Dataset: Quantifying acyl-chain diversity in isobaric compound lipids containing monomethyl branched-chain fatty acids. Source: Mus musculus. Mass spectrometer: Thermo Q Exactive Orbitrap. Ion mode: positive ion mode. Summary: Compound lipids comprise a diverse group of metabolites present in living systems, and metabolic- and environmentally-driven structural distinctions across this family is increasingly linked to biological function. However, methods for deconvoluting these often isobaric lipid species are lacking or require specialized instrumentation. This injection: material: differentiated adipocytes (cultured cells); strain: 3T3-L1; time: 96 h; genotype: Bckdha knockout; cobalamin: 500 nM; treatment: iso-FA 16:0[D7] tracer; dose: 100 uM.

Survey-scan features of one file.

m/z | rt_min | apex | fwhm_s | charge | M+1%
630.4595 | 2.91 | 8.1e5 | 13 | - | -
596.4311 | 2.91 | 5.1e5 | 8 | - | -
562.4086 | 2.91 | 4.3e5 | 7 | - | -
616.4631 | 2.92 | 3.8e6 | 16 | 1 | 36
681.4941 | 2.92 | 1.1e6 | 10 | 2 | 58
601.4389 | 2.92 | 1.1e6 | 14 | 2 | 51
367.2008 | 2.92 | 1.0e6 | 15 | - | -
398.3106 | 2.92 | 7.1e5 | 15 | - | -
602.4486 | 2.92 | 6.7e5 | 11 | 1 | 27
711.0169 | 2.92 | 6.0e5 | 10 | - | -
550.4051 | 2.92 | 5.7e5 | 13 | 2 | 64
560.4263 | 2.92 | 4.9e5 | 13 | - | -
812.5842 | 2.92 | 4.7e5 | 10 | - | -
412.3263 | 2.92 | 4.6e5 | 17 | - | -
863.6166 | 2.92 | 4.0e5 | 9 | 2 | 82
460.2685 | 2.92 | 3.9e5 | 14 | - | -
762.0507 | 2.94 | 5.2e5 | 12 | - | -
354.2844 | 2.94 | 4.6e5 | 16 | - | -
521.3839 | 2.94 | 3.9e5 | 16 | 2 | 67
630.9619 | 2.95 | 5.2e5 | 12 | - | -
283.1662 | 2.97 | 8.0e5 | 14 | - | -
710.5155 | 2.97 | 7.3e5 | 11 | - | -
456.3522 | 2.97 | 6.0e5 | 16 | - | -
296.2578 | 2.97 | 5.2e5 | 18 | - | -
813.0852 | 2.97 | 3.8e5 | 13 | - | -
674.5062 | 2.98 | 2.3e6 | 15 | 1 | 38
274.2736 | 2.98 | 1.2e6 | 17 | 1 | 21
732.5490 | 2.98 | 1.2e6 | 17 | 1 | 38
761.5488 | 2.98 | 7.2e5 | 11 | - | -
659.4810 | 2.98 | 5.9e5 | 14 | 2 | 71
755.5316 | 2.98 | 4.2e5 | 7 | - | -
654.4207 | 2.99 | 5.6e5 | 18 | 1 | 45
579.4261 | 2.99 | 5.0e5 | 15 | - | -
740.0378 | 3.01 | 3.4e5 | 14 | - | -
288.2891 | 3.02 | 1.3e6 | 16 | - | -
608.4474 | 3.02 | 4.2e5 | 13 | 2 | 66
688.5018 | 3.02 | 3.6e5 | 12 | 2 | 80
790.5910 | 3.04 | 6.0e5 | 17 | 1 | 43
514.3951 | 3.04 | 3.6e5 | 16 | - | -
432.2505 | 3.04 | 3.4e5 | 11 | 1 | 28
334.2945 | 3.05 | 3.9e5 | 13 | - | -
739.5377 | 3.05 | 3.4e5 | 12 | - | -
550.2689 | 3.08 | 3.6e5 | 14 | 1 | 26
298.2735 | 3.10 | 3.4e5 | 19 | - | -
404.3365 | 3.15 | 5.2e5 | 23 | - | -
338.2660 | 3.15 | 3.9e5 | 16 | 1 | 22
332.2790 | 3.20 | 7.8e5 | 22 | 1 | 20
297.2420 | 3.20 | 7.1e5 | 23 | 1 | 21
346.2946 | 3.23 | 4.7e5 | 22 | 1 | 23
293.2084 | 3.27 | 8.7e5 | 19 | - | -
337.2344 | 3.30 | 2.0e6 | 18 | - | -
253.2159 | 3.30 | 4.4e5 | 23 | 1 | 17
209.1898 | 3.31 | 5.3e5 | 22 | 1 | 15
338.2378 | 3.34 | 4.2e5 | 17 | - | -
267.1716 | 3.81 | 1.7e6 | 25 | 1 | 13
279.0935 | 4.22 | 1.6e6 | 3 | 1 | 19
590.4273 | 4.22 | 1.0e6 | 1 | 1 | 34
634.4535 | 4.22 | 1.0e6 | 1 | 1 | 37
500.3795 | 4.22 | 9.1e5 | 1 | 1 | 21
678.4797 | 4.22 | 9.0e5 | 1 | 1 | 39
546.4010 | 4.22 | 8.9e5 | 1 | - | -
722.5065 | 4.22 | 6.6e5 | 2 | 1 | 53
558.4216 | 4.22 | 5.4e5 | 2 | 1 | 29
576.4110 | 4.22 | 5.0e5 | 4 | 1 | 42
296.2583 | 4.22 | 4.9e5 | 11 | 1 | 19
442.3376 | 4.22 | 4.9e5 | 2 | - | -
620.4374 | 4.22 | 4.7e5 | 3 | 1 | 52
280.2633 | 4.22 | 4.1e5 | 9 | 1 | 19
532.3848 | 4.22 | 3.9e5 | 10 | 1 | 32
458.3473 | 4.22 | 3.6e5 | 1 | - | -
526.4318 | 4.22 | 3.6e5 | 1 | - | -
570.4579 | 4.22 | 3.5e5 | 1 | - | -
360.3107 | 4.22 | 3.3e5 | 2 | - | -
758.5697 | 4.23 | 3.5e6 | 2 | 1 | 47
780.5542 | 4.23 | 3.4e6 | 2 | 1 | 50
734.5686 | 4.23 | 3.0e6 | 2 | 1 | 41
808.5851 | 4.23 | 2.3e6 | 2 | 1 | 47
782.5684 | 4.23 | 1.8e6 | 2 | 1 | 49
746.5690 | 4.23 | 1.8e6 | 2 | 1 | 45
786.6007 | 4.23 | 1.6e6 | 2 | 1 | 50
703.5750 | 4.23 | 1.2e6 | 2 | 1 | 42
806.5703 | 4.23 | 1.2e6 | 2 | 1 | 46
720.5539 | 4.23 | 1.1e6 | 2 | 1 | 41
788.6152 | 4.23 | 9.2e5 | 2 | 1 | 42
784.5854 | 4.23 | 9.1e5 | 2 | 1 | 42
810.5987 | 4.23 | 9.0e5 | 2 | 1 | 50
730.5385 | 4.23 | 8.4e5 | 2 | 1 | 46
794.5698 | 4.23 | 7.3e5 | 2 | 1 | 48
774.6004 | 4.23 | 6.6e5 | 2 | 1 | 44
772.5851 | 4.23 | 6.0e5 | 2 | 1 | 41
706.5387 | 4.23 | 5.3e5 | 2 | 1 | 51
766.5344 | 4.23 | 5.0e5 | 2 | 1 | 54
718.5379 | 4.23 | 5.0e5 | 2 | - | -
756.5545 | 4.23 | 4.9e5 | 2 | - | -
822.7543 | 4.23 | 4.0e5 | 5 | 1 | 57
754.5408 | 4.23 | 3.9e5 | 3 | 2 | 46
834.6003 | 4.23 | 3.7e5 | 2 | 1 | 51
744.5541 | 4.23 | 3.6e5 | 2 | - | -
796.5833 | 4.23 | 3.5e5 | 2 | - | -
848.7703 | 4.23 | 3.5e5 | 6 | 1 | 60
